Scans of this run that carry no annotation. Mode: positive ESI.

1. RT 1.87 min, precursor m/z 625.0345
       mz       int
 622.0302       100
 623.0320        25
 540.0027        15
 558.0174         5
 477.9860         5
 393.9727         5
 415.9732         5
 475.9983         3
 331.9551         3
 455.9882         3
 541.0121         2
 291.9323         2

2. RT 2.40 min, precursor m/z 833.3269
       mz       int
 204.0878       100
 366.1364        39
 528.1909        20
 138.0575        16
 186.0755         9
 649.2773         8
  85.0319         8
 274.0992         7
 523.0878         7
 168.0715         7
 268.0824         7
 657.2613         7
 292.1020         6
 238.1580         6
 204.0574         6
 290.0739         6
 282.1304         6
 211.0946         5
 173.0383         5
 205.0975         5
 127.0363         5
 725.2847         5

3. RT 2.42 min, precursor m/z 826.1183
       mz       int
 622.0276       100
 188.0696        51
 205.0948        27
 204.0885        13
 623.0422        12
 189.0741        10
 366.1419         9
 138.0567         9
 621.9313         7
 621.8748         7
 168.0708         6
 274.0837         6
 484.1304         6
 206.0885         6
 351.1458         5
 357.1719         5
 624.0467         5
 169.0798         4
 419.1595         4
 682.1077         4
 144.0705         4
 353.1122         4

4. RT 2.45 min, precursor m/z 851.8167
       mz       int
 274.0924       100
 366.1371        74
 204.0878        56
 292.1057        40
 168.0654        31
 367.1479        15
 197.0454        13
 215.0571        13
 138.0530        13
 186.0737        13
 229.1537         9
 126.0610         8
 179.0334         7
 205.0917         7
 121.0258         7
 657.2426         6
 275.1052         6
 265.0857         6
 256.0800         6
 187.0765         6
 276.0942         6
 197.0155         5

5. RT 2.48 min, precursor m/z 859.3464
       mz       int
 204.0858       100
 704.3452        66
 366.1382        58
 163.0582        37
 274.0926        33
 528.1901        26
 705.3449        20
 173.0911        18
 325.1134        16
 274.1408        13
 186.0710        12
 168.0674        10
 205.0927        10
 127.0373         9
 501.2668         8
 367.1419         8
 138.0546         7
 532.2555         6
 292.1088         6
 454.2226         6
 690.2483         6
 164.0633         5

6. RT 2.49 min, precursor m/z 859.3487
       mz       int
 204.0868       100
 163.0601        47
 704.3506        43
 366.1399        42
 173.0916        18
 705.3479        15
 528.1949        15
 325.1118        12
 186.0760        11
 145.0496        11
 168.0654         9
 532.2637         9
 501.2645         8
 205.0885         8
 690.2435         7
 274.1402         7
 529.1944         7
 431.2120         6
 274.0933         6
 454.2122         6
 367.1458         5
 535.2464         5

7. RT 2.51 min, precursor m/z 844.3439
       mz       int
 204.0861       100
 704.3472        68
 163.0584        54
 532.2559        25
 173.0926        24
 295.1047        23
 205.0936        21
 366.1397        18
 145.0478        17
 705.3372        12
 528.2031        12
 274.1459        12
 126.0533         9
 454.2136         9
 690.2470         9
 368.1430         8
 325.1156         8
 138.0535         7
 186.0745         7
 660.2377         7
 501.2778         7
 168.0629         6

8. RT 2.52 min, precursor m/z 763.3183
       mz       int
 204.0855       100
 173.0924        52
 704.3467        43
 163.0591        39
 168.0646        23
 366.1348        17
 532.2591        12
 501.2708        12
 145.0478        11
 138.0559        10
 367.1388        10
 295.1021        10
 205.0888        10
 274.1404         9
 705.3581         8
 186.0760         8
 241.0686         7
 329.1728         7
 431.2258         7
 126.0558         6
 528.1790         6
 228.1328         6

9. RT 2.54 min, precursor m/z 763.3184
       mz       int
 204.0863       100
 163.0604        49
 704.3525        31
 173.0912        29
 366.1414        16
 168.0650        16
 532.2658        13
 205.0890        12
 126.0562        12
 705.3531        11
 274.1398        11
 501.2592        11
 186.0760        10
 138.0565        10
 295.1086         8
 533.2557         8
 145.0488         7
 454.2063         7
 431.2164         6
 368.1246         6
 228.1355         5
 325.1148         5

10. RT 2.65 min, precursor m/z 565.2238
       mz       int
 134.0962       100
 197.1304        18
 385.1569        16
 349.1403        11
 223.1063         9
 265.1220         9
 367.1461         8
 195.1138         7
 127.0371         6
 145.0449         6
 135.1002         5
 151.1230         5
 403.1696         5
 241.1174         5
 350.1388         4
 305.1522         4
 193.1290         4
 339.1532         3
 138.0504         3
 242.1162         3
 303.1365         3
 386.1538         3

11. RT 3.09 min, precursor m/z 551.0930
       mz       int
 106.0653       100
 333.0904        57
 160.0422        52
 201.0660        49
 191.0820        42
 259.0719        37
 312.1013        28
 277.0649        27
 267.0786        26
 249.0711        21
 174.0554        16
 278.0454        14
 173.0720        13
 146.0621        13
 222.0563        11
 213.0632        11
 295.0720        11
 287.0831        10
 334.0821         9
 213.1253         9
 202.0689         8
 215.0846         8

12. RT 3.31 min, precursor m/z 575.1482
       mz       int
 188.0333       100
 162.0545        27
 189.0399        15
 213.1207        11
 217.1277         9
 139.1160         7
 246.0748         6
 206.0452         6
 231.1565         6
 147.0437         5
 462.0996         5
 312.1248         5
 208.0657         5
 223.0860         5
 298.1351         5
 446.2864         5
 276.1189         5
 190.0530         5
 452.2263         5
 245.0816         5
 296.0885         5
 187.1337         5

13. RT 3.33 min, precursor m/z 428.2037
       mz       int
 184.0732       100
 104.1098        13
 124.9994        12
 215.1411        10
 428.2019         4
 110.0697         4
 145.0678         4
  86.0981         4
 104.0878         4
 185.0804         3
 136.0705         3
 331.0752         3
 186.0723         3
 410.2019         3
 115.0588         3
 226.1170         3
 163.0118         3
 124.0710         3
 320.1991         3
 166.1003         3
 177.9974         3
 311.1348         3

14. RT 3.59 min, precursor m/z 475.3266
       mz       int
 475.3240       100
 177.0555        10
 145.0333         3
 192.0799         2
 178.0596         2
 180.1239         1
 213.1313         1
 222.1183         1
 350.0819         1
 351.2098         1
 137.0469         1
 352.2076         1
 274.1222         1
 134.0555         1
 189.1309         1
 217.0768         1
 110.0715         1
 130.0896         1
 173.9837         1
 179.0645         1
 388.1976         1
 105.1051         1

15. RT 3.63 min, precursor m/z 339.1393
       mz       int
 177.0537       100
 145.0292        47
 100.0412        12
 126.0219        11
 178.0649         9
 291.0673         7
 260.0875         6
 162.0768         5
  86.0989         5
 196.0322         5
 277.1162         5
 120.0859         5
 149.0606         5
 262.1149         5
 204.0903         5
 185.0161         4
 234.9915         4
 117.0367         4
 183.1075         4
 234.0976         4
 232.0993         4
 319.1660         4

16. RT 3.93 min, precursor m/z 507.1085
       mz       int
 228.0481       100
 256.0407        21
 177.0574        18
 229.0486        17
 255.1094        11
 145.0321        10
 187.1085         9
 505.3016         9
 230.0429         9
 331.0694         8
 274.0602         8
 218.0752         8
 462.2706         7
 332.0742         7
 207.0583         6
 227.0700         6
 459.2816         6
 169.1466         6
 257.0400         6
 123.0766         6
 215.1369         6
 261.0999         6

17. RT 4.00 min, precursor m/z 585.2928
       mz       int
 166.0497       100
 138.0546        30
 295.1666        25
 120.0813        17
 585.2898        10
 167.0528        10
 263.1370        10
 122.0612        10
 297.1534         9
 116.0721         8
 181.0979         8
 126.0538         6
 251.1342         6
 148.0424         5
 213.1217         5
 233.1719         4
 296.1648         4
 294.1707         4
 323.1575         4
 108.0408         4
 298.1566         4
 277.1604         4

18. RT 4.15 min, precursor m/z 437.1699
       mz       int
 378.0945       100
 420.1449        30
 379.1012        23
 349.0718        16
 316.0637        10
 350.0604         9
 204.1026         8
 306.0580         8
 437.1669         7
 177.0520         6
 193.0988         5
 321.0761         5
 348.0884         5
 131.0833         5
 335.0583         5
 366.0975         5
 233.1480         4
 319.0571         4
 147.0788         4
 421.1519         4
 130.1234         4
 351.0808         4

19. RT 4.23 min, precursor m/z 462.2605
       mz       int
 120.0809       100
 263.1383        73
 172.1307        68
 116.0753        39
 109.1002        32
 171.1476        27
 181.0937        26
 207.1097        25
 175.1112        24
 200.1239        24
 126.0213        22
 147.0417        21
 187.0703        21
 163.1097        20
 133.0649        20
 185.1288        20
 375.2441        19
 154.1179        19
 197.0210        18
 289.2251        18
 300.1029        18
 121.1000        18

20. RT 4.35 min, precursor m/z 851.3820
       mz       int
 177.0534       100
 265.1540        79
 411.1909        41
 441.1992        33
 235.1452        21
 266.1576        16
 412.1996        15
 291.1327        14
 442.2089        13
 178.0578        11
 236.1484         8
 413.1980         7
 463.1738         4
 248.1140         4
 443.2007         4
 261.1259         4
 218.1192         4
 498.2979         3
 145.0269         3
 247.1436         3
 292.1390         3
 410.2011         3

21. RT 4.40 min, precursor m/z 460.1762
       mz       int
 177.0510       100
 140.1483        98
 294.2396        94
 448.1588        70
 130.0511        68
 161.1438        65
 148.0626        59
 219.1331        58
 116.0686        50
 263.1408        50
 378.1425        50
 234.1411        49
 295.2586        49
 120.0716        48
 228.0338        47
 231.1343        46
 238.0401        46
 293.2020        46
 212.1644        45
 156.0733        45
 338.2462        43
 213.1745        43

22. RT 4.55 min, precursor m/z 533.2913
       mz       int
 462.2691       100
 126.0206        54
 337.2516        52
 533.2939        49
 408.2685        39
 247.1675        35
 463.2731        34
 199.1511        25
 229.1541        21
 211.1424        20
 319.2358        16
 227.1358        15
 208.0631        14
 201.1657        14
 159.1183        13
 409.2692        13
 135.1147        12
 209.1344        11
 133.0998        11
 372.1874        11
 145.1003        10
 131.0829        10

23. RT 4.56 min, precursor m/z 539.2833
       mz       int
 148.0034       100
 413.2678        35
 484.2494        30
 395.2541        15
 502.2635        13
 503.2663        10
 485.2498         9
 414.2709         9
 520.2736         8
 338.2577         8
 337.2500         7
 377.2534         7
 396.2569         6
 195.1182         5
 359.2333         5
 177.0553         4
 504.2563         4
 109.1017         4
 363.1827         4
 149.0109         4
 213.1651         4
 295.2322         4

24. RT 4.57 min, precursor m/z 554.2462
       mz       int
 554.2411       100
 536.2365        12
 229.1601        10
 145.0282         7
 177.0527         6
 298.1860         6
 166.0834         6
 520.2684         5
 295.1765         5
 231.1021         5
 326.1852         5
 249.1621         5
 302.1445         4
 394.1767         4
 178.0559         4
 193.0934         4
 179.0668         4
 234.1109         4
 134.0366         4
 341.1024         4
 264.1990         4
 413.2608         4

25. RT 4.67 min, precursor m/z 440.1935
       mz       int
 177.0542       100
 145.0279        24
 178.0568        13
 265.1558         5
 323.0853         5
 147.0498         3
 149.0662         3
 423.1830         3
 248.1329         3
 422.1770         3
 315.1149         2
 201.0613         2

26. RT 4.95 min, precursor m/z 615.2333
       mz       int
 177.0543       100
 145.0267        13
 178.0605        10
 245.0735         7
 613.2675         7
 232.1399         7
 141.0936         6
 422.1563         6
 323.1790         6
  99.0811         6
 439.1852         6
 437.1824         5
 146.0604         5
 173.1253         5
 162.1396         5
 201.0584         5
 105.0706         5
 159.1079         5
 213.1320         5
 314.1436         5
 345.1388         5
 189.0952         5

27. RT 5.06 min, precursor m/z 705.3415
       mz       int
 462.2671       100
 337.2495        56
 208.0639        30
 190.0499        21
 319.2458        20
 162.0546        13
 463.2693        12
 465.2625        10
 464.2649        10
 169.0441         9
 320.2456         9
 227.1451         9
 228.1488         9
 209.0635         8
 213.1233         8
 148.0073         8
 530.2478         8
 215.1430         8
 340.1603         8
 357.2003         8
  85.0317         7
 338.2521         7

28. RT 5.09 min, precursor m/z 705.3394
       mz       int
 462.2659       100
 208.0630        54
 337.2506        36
 148.0033        27
 530.2585        23
 319.2424        17
 463.2661        16
 263.1445        13
 228.0451        13
 209.1295        12
 531.2491        12
 163.0596        11
 162.0535        11
 338.2523        10
 464.2623        10
 190.0474        10
 227.1404         9
 210.1317         9
 177.0554         9
 209.0685         8
 405.2414         8
 147.0431         7

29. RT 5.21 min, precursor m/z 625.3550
       mz       int
 622.0306       100
 623.0323        31
 540.0068        19
 455.9874         7
 477.9918         6
 625.3541         5
 558.0223         4
 621.9453         4
 541.0122         4
 475.9915         4
 415.9726         3
 393.9713         3
 333.9453         3
 456.9937         3
 623.3376         3
 351.9572         3
 269.1939         3
 331.9595         2
 130.0513         2
 148.0955         2
 413.9764         2
 227.1437         2

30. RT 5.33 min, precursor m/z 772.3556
       mz       int
 197.0811       100
 412.2492        14
 198.0834        11
 177.0538        10
 126.0254        10
 120.0797         9
  86.0977         8
 379.2934         7
 477.7896         7
 380.2975         7
 263.1271         7
 413.2573         6
 193.0313         6
 131.0423         5
 273.1827         5
 546.2255         5
 180.1439         5
 237.1118         5
 367.1120         5
 235.1123         5
 371.1490         5
 151.1303         5

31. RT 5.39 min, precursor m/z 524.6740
       mz       int
 160.0434       100
 333.0889        31
 106.0648        18
 345.2065        14
 202.0449        11
 506.3276        11
 114.0354        10
 349.2749        10
 259.0879        10
 346.2039         9
 127.0447         9
 255.2121         9
 407.1343         9
 122.0234         8
 522.1948         8
 424.3416         7
 293.1367         7
 263.1407         7
 522.3358         7
 196.1172         7
 184.0715         6
 251.2101         6

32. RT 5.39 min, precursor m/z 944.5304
       mz       int
 423.3602       100
 441.3735        99
 442.3792        44
 424.3682        33
 141.0187        28
 219.1737        23
 599.3956        17
 203.1801        15
 600.3929        15
 159.0279        15
 217.1926        13
 177.1627        12
 208.1739        10
 379.2923         9
 405.3507         9
 635.4125         9
 233.1879         9
 189.1638         9
 315.2682         9
 129.0559         8
 305.0857         8
 287.0761         8

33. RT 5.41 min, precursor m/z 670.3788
       mz       int
 494.3447       100
 495.3524        42
 333.2424        36
 670.3826        25
 435.2786        24
 334.2439        18
 496.3452         7
  85.0248         5
 147.0452         5
 123.0422         5
 351.2586         5
 622.0219         5
 124.0489         4
 493.2816         4
 237.1584         4
 130.0474         4
 162.0613         4
 215.1731         3
 144.1028         3
 133.1030         3
 185.1164         3
 330.1930         3

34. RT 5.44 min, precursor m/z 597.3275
       mz       int
 238.0850       100
 323.1775        61
 210.0896        41
 256.0992        26
 351.1741        25
 239.0882        21
 228.1033        12
 324.1707        10
 240.0981        10
 257.1069        10
 229.1544         8
 230.1222         8
 211.0877         7
  86.1000         6
 107.0796         6
 308.1318         6
 241.1421         6
 255.1087         6
 348.2089         6
 213.1339         6
 285.1376         6
 243.2275         6

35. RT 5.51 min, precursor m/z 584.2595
       mz       int
 297.1210       100
 217.0310        21
 299.1432        21
 298.1289        17
 584.2596        15
 151.0731        12
 300.1374        10
 109.1023        10
 199.0172        10
 227.1027         9
 287.1433         9
 285.1208         8
 183.1508         8
 582.2891         7
 297.0814         7
 565.2529         7
 216.1150         7
 184.0734         7
 244.1413         7
 563.3222         7
 256.0403         7
 257.1271         6

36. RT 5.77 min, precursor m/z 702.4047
       mz       int
 333.1797       100
 334.1849        20
 474.2591        13
 229.1498         9
 587.3435         7
 213.1581         7
 644.0081         6
 446.2613         5
 287.1745         5
 215.0290         5
 686.4493         4
 343.1169         4
 233.1396         4
 306.1694         4
 362.1799         4
 318.0812         4
 428.2550         4
 136.1215         4
 159.1144         4
 295.2175         4
 151.0594         4
 381.1190         4

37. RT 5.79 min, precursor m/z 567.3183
       mz       int
 226.0870       100
 198.0907        44
 227.0911        16
 151.0749        14
 199.0952        11
 191.1089        10
 311.1870         9
 339.1694         9
 155.1080         8
  86.0962         7
 375.2637         7
 165.0849         6
  75.9844         6
 148.0026         6
 193.1560         6
 135.0754         6
 231.1856         5
 159.1183         5
 215.1474         5
 168.1418         5
 322.1714         5
 107.0440         5

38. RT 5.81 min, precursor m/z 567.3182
       mz       int
 226.0848       100
 198.0918        36
 147.0431        13
 145.0288        10
 167.0685        10
 337.2456         9
 117.0705         9
 177.0543         9
 151.0701         8
 293.2058         8
  93.0709         7
 110.9737         7
 192.1033         7
  80.0439         7
 141.0183         7
 107.0881         7
 121.0997         7
 312.1869         7
 311.1704         7
 376.1072         7
 211.1705         6
 321.2173         6

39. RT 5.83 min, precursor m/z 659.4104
       mz       int
 659.4074       100
 199.0255        10
 320.1191         8
 481.3680         7
 499.2614         7
 402.2576         6
 483.3109         6
 411.3165         6
 513.7792         6
 576.9128         6
 131.0791         6
 176.1188         6
 241.2052         6
 482.3289         6
 517.3372         6
 260.1379         6
 429.3352         6
 351.9273         5
 197.1120         5
 295.2251         5
 193.1914         5
 239.0016         5

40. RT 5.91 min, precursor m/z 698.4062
       mz       int
 333.1786       100
 287.1785        21
 177.0587        13
 522.3394        12
 523.3766         9
 317.0888         8
 253.1949         7
 271.1469         7
 101.0234         7
 213.1191         7
 113.0218         7
 361.1910         7
 444.2269         7
 229.1609         7
 253.9880         6
 277.2475         6
 102.0563         6
 177.1306         6
 208.0503         6
 207.0572         6
 501.1840         6
 523.2392         6

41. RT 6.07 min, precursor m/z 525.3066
       mz       int
 184.0750       100
 297.1562        27
 269.1637        25
 185.0787        15
 270.1691         7
 184.0397         7
 187.1444         6
 105.0644         6
 291.1628         5
 201.1275         5
 237.1986         5
 218.0264         4
 298.1787         4
 167.0523         4
 443.3113         4
 126.0028         4
 215.1873         4
 199.1045         4
 126.0214         4
 161.0628         3
 505.2645         3
 132.0130         3

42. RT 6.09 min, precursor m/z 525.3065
       mz       int
 184.0759       100
 269.1639        46
 185.0751        14
 227.1135         8
 347.2737         7
 118.0366         7
 213.0846         7
 121.1022         6
 191.0729         6
 469.1384         6
 123.0778         6
 101.8545         6
  86.0949         6
 192.0929         6
 340.1485         6
 116.0712         6
 161.0999         5
 258.0029         5

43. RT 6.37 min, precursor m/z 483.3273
       mz       int
 184.0724       100
 104.1071        26
 308.2884        19
 309.2958        10
 124.9972         6
 109.1019         4
 258.1097         4
  86.0981         3
 186.0754         3
  96.0913         3
 130.0263         3
 185.0752         3
 137.1282         3
 181.0142         2
 125.0929         2
 310.2938         2
 109.0600         2
 464.3029         2
 277.2137         2

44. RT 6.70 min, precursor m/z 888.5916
       mz       int
 518.3214       100
 519.3288        26
 459.2478        16
 104.1055        15
 496.3301         9
 518.2228         6
 602.3818         5
 380.3164         4
 151.1116         4
 276.1751         4
 474.8308         4
 886.4761         4

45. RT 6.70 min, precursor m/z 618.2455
       mz       int
 540.0082       100
 165.0902        89
 191.1077        65
 151.0751        63
 477.9920        48
 305.9761        33
 205.1222        28
 475.9904        28
 558.0163        25
 226.0142        23
 413.9638        22
 393.9709        22
 175.0766        21
 478.3339        20
 141.0185        19
 146.9842        19
 121.1001        17
 192.1120        15
 104.1077        15
 177.0938        15
 291.0912        15
 415.9707        14

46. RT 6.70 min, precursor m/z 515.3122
       mz       int
 459.2463       100
 104.1066        55
 146.9822        17
 313.2722        10
 460.2532         9
 415.2222         8
  86.0962         4
 478.3452         3
 184.0720         3
 105.1103         3
 478.3142         3
 515.3167         3
 513.3280         2
 145.0554         2
 264.2441         2
 459.1521         2
 459.1174         2
 164.1416         2
 339.2102         2

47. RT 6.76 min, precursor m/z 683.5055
       mz       int
 683.5098       100
 622.0464         9
 162.0526         6
 250.1824         6
 494.1838         6
 199.0170         5
 199.0805         5
 163.1143         5
 177.0910         5
 183.1255         5
 173.1346         5
 178.0760         5
 431.3104         5
 647.2058         5
 144.0876         4
 681.4885         4

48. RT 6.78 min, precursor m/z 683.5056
       mz       int
 683.5075       100
 200.1472         7
 544.3290         6
 162.9106         6
 181.1212         6
 622.0438         6
 151.0657         5
 156.0893         5
 102.0592         5
 132.0907         5
 352.1862         5
 311.1364         5
 460.3351         5
 336.1883         4

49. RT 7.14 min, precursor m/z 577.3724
       mz       int
 137.0597       100
 177.0905        44
 191.1094        24
 161.0600        20
 203.0697        19
 279.0876        13
 233.0752        11
 163.0742        10
 259.0544         9
 385.3381         8
 162.0670         7
 241.1940         7
 295.0754         7
 161.1269         7
 178.0942         6
 213.1642         6
 277.0660         5
 467.3533         5
 175.0737         5
 271.1736         5
 386.3489         5
 466.3372         5

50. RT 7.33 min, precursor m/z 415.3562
       mz       int
 151.0762       100
 191.1074        27
 177.0945        15
 123.0797        15
 152.0774        13
 135.0792         4
 163.1138         4
 205.1211         4
 192.1027         3
 159.0792         3
 145.0999         3
 176.0814         2
 105.0723         2
 185.0945         2
  95.0833         2

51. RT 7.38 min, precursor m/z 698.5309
       mz       int
 346.2722       100
 375.2487        26
 347.2780        18
 347.2200        16
 376.2542        14
 348.2243         5
 104.1103         5
 234.9891         4
 536.4241         4
 375.0531         4
 128.0704         3
 105.1092         3
 317.2391         3
 480.2802         3
 167.0145         3

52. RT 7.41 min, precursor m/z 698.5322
       mz       int
 346.2675       100
 347.2742        23
 375.2525        22
 347.2215        21
 346.1933         9
 348.2258         8
 347.1916         8
 346.2275         7
 104.1018         6
 121.0706         5
 123.1172         5
 163.1513         5
 371.2497         5
 393.2430         5
 376.2412         5
 137.0743         5

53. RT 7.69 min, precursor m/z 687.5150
       mz       int
 333.2392       100
 377.2684        38
 334.2440        24
 378.2685        10
  91.0380         4
 335.2390         4
 331.2188         4
  98.0623         3
 232.1612         3
 333.3312         3
  87.0437         3
 337.1083         3
 228.1300         3
 469.2875         3
 223.9966         3
 336.2567         3
 394.3096         3
 505.1935         3
 147.0981         3
 196.0221         3
 359.1785         3

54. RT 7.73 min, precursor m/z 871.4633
       mz       int
 377.2663       100
 378.2672        30
 162.9073        21
 368.0131         5
 171.1061         5
 338.2762         5
 377.2119         5
 331.1105         4
 258.0789         4
 201.9417         4
 363.4385         4
 518.3004         4
 209.1058         4
 519.2896         4
 294.2137         4
 231.2192         4
 513.2365         4

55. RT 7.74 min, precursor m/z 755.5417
       mz       int
 401.2673       100
 402.2692        32
 377.2642        23
 378.2686         7
 401.2143         4
 403.2803         4
 449.2132         4
 399.2591         4
 386.2285         3
 294.1621         3
 253.1887         3
 376.3263         3
 401.1607         3
 373.1779         3
 177.0636         3
 480.1803         3

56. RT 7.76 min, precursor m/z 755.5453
       mz       int
 401.2665       100
 402.2725        15
 377.2678        12
 403.2750         7
 378.2755         6
 341.2727         3
 300.1657         3
 119.0887         3
 123.0551         3
 263.1471         3
 401.1847         3
 329.1429         3
 278.0656         2
 134.0491         2
 310.0207         2
 374.2712         2
 235.1182         2
 308.2943         2

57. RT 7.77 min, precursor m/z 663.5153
       mz       int
 377.2629       100
 378.2694        28
 309.2380        26
 310.2354         9
 149.0901         8
 647.4125         6
 325.2567         5
  95.0865         5
 133.0998         5
 318.1557         5

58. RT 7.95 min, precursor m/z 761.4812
       mz       int
 761.4799       100
 184.0715        27
 664.4382        13
 699.4379         5
 126.0212         4
 743.4856         4
 191.1378         4
 712.4213         4
 623.2454         4
 284.1257         4
 665.4282         4
 759.4782         3
 520.3262         3
 170.1035         3
 133.0906         3
 331.2208         3
 520.2734         3
 421.2314         3
  89.0613         3
 403.2553         3
 571.2253         3
 431.3234         3

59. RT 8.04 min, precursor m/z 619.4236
       mz       int
 540.0077       100
 477.9910        67
 558.0187        31
 475.9870        31
 175.1458        21
 393.9709        17
 415.9770        16
 351.9568        15
 413.9754        14
 455.9954        14
 331.9583        13
 353.9572        13
 125.9906        13
 149.1301        13
 229.2000        12
 161.1325        12
 109.1021        11
 311.2124        11
 135.1192        10
 182.9677        10
 287.9480        10
 395.9678        10

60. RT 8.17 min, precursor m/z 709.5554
       mz       int
 353.2654       100
 379.2817        84
 354.2659        16
 380.2817        15
 377.2662         7
 381.2850         4
 379.2314         4
 109.1068         4
 707.4337         4
 378.3094         3
 177.1623         3
 609.4402         3
 349.2612         3
 378.2684         3
 348.1864         3
 355.2651         3
 235.1266         3
 707.4938         3

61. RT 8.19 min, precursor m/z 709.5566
       mz       int
 353.2654       100
 379.2810        67
 380.2848        19
 354.2662        16
 381.2895         4

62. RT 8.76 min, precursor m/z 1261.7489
       mz       int
 366.1377       100
 204.0915        15
 367.1377        10
 186.0744         6
 572.5276         5
 484.2993         4
1168.1509         4

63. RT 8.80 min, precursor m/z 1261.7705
       mz       int
 366.1407       100
 367.1412        19
 204.0848        14
 528.2134         4
 186.0699         4
 368.1414         3
 573.5305         3
 208.1060         3

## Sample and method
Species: Mus musculus
Instrument: maXis
Preparation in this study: Fecal extracts analysed by LC-MS/MS on a maXis qTOF instrument; solvent blanks were run between samples.
Sample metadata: material: feces; treatment: antibiotics (ampicillin, vancomycin, neomycin, metronidazole) and bile acid gavage; method: maXis qTOF, LC-MS/MS; time: week 1
Data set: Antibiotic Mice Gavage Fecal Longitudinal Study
